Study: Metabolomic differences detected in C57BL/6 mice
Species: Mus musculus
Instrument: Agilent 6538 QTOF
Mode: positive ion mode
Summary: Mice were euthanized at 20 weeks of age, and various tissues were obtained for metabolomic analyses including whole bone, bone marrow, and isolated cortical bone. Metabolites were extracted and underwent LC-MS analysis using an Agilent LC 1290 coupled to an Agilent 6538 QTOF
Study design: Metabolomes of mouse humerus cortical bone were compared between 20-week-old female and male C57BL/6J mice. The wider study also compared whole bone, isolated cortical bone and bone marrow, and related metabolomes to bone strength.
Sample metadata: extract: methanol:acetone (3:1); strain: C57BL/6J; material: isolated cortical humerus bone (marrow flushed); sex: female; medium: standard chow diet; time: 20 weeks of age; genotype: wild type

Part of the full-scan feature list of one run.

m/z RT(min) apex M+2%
401.755 6.71 9.6e3 -
717.577 6.71 9.1e3 -
579.838 6.71 9.0e3 -
795.463 6.71 8.5e3 61
265.269 6.71 8.2e3 -
810.522 6.71 8.2e3 -
379.243 6.73 2.9e4 -
689.554 6.73 1.5e4 -
363.275 6.73 1.1e4 -
383.787 6.73 1.0e4 -
372.238 6.73 8.4e3 -
399.756 6.73 8.3e3 -
719.563 6.77 3.9e4 -
111.943 6.84 8.4e3 -
100.953 6.86 4.6e4 -
124.963 6.86 2.6e4 -
133.928 6.86 1.9e4 -
568.330 6.93 5.8e4 -
604.326 6.93 2.6e4 -
590.311 6.93 1.8e4 -
126.961 6.93 1.2e4 -
524.361 6.96 2.2e5 6
546.344 6.96 7.2e4 -
544.330 6.96 3.2e4 -
522.348 6.98 4.0e4 -
496.331 7.02 3.5e5 5
518.318 7.02 1.1e5 29
104.104 7.02 5.9e4 -
312.027 7.02 1.4e4 67
534.291 7.02 9.8e3 -
542.319 7.02 8.9e3 -
102.951 7.02 8.1e3 -
267.642 7.05 2.4e4 -
510.383 7.09 1.1e4 -
626.342 7.11 1.8e4 -
508.366 7.14 1.6e4 -
482.353 7.16 4.0e4 -
504.336 7.16 1.0e4 -
131.927 7.21 2.3e4 -
648.352 7.32 1.3e4 -
454.572 7.52 1.0e4 -
230.884 7.66 1.1e4 -
101.948 7.68 7.4e4 -
188.914 7.70 2.2e4 -
214.915 7.73 1.7e4 -
126.961 7.77 8.1e3 -
114.914 7.77 8.1e3 -
136.927 7.95 2.7e4 -
498.604 8.05 8.8e3 -
113.961 8.16 1.3e4 -
122.961 8.20 7.7e4 -
118.919 8.20 2.5e4 -
527.951 8.43 9.4e3 -
109.940 8.52 7.2e4 -
138.101 9.29 2.1e4 -
138.097 9.73 2.0e4 -
138.097 13.18 9.8e3 -
138.101 14.11 8.8e3 -
138.101 14.61 8.8e3 -
194.932 17.65 1.1e4 -
113.006 17.69 1.1e4 -
106.001 17.83 7.2e4 -
140.956 18.37 9.6e3 -
104.005 18.74 3.4e4 -
112.954 18.96 1.3e4 -
120.968 18.96 8.6e3 -
131.999 19.01 2.2e4 -
141.953 19.06 1.0e4 -
115.956 19.15 8.6e3 -
122.961 19.21 1.1e5 -
113.961 19.26 1.7e4 -
109.940 19.28 1.0e5 -
123.962 19.33 9.0e3 -
100.953 19.42 9.0e3 -
141.953 19.44 1.1e4 -
124.082 19.62 1.8e4 -
120.968 19.74 8.6e3 -
164.925 21.96 1.1e4 -
107.965 22.10 4.3e4 -
124.086 22.19 1.7e6 -
138.101 22.21 2.0e5 -
152.115 22.21 3.2e4 -
147.087 22.26 1.3e4 -
166.128 22.28 1.9e4 -
437.190 22.28 8.8e3 -
217.103 22.32 1.3e4 -
184.883 22.37 1.0e4 -
243.936 22.48 1.2e4 -
284.326 22.53 1.8e4 -
218.915 22.69 1.2e4 -
226.152 22.69 8.3e3 -
137.106 22.73 1.8e4 -
166.128 22.80 8.2e3 -
216.918 22.82 3.3e4 -
200.950 22.82 1.4e4 -
336.925 22.89 9.4e3 -
352.890 22.89 9.2e3 -
472.898 23.05 8.4e3 -
420.882 23.10 1.1e4 -
540.878 23.37 1.1e4 -
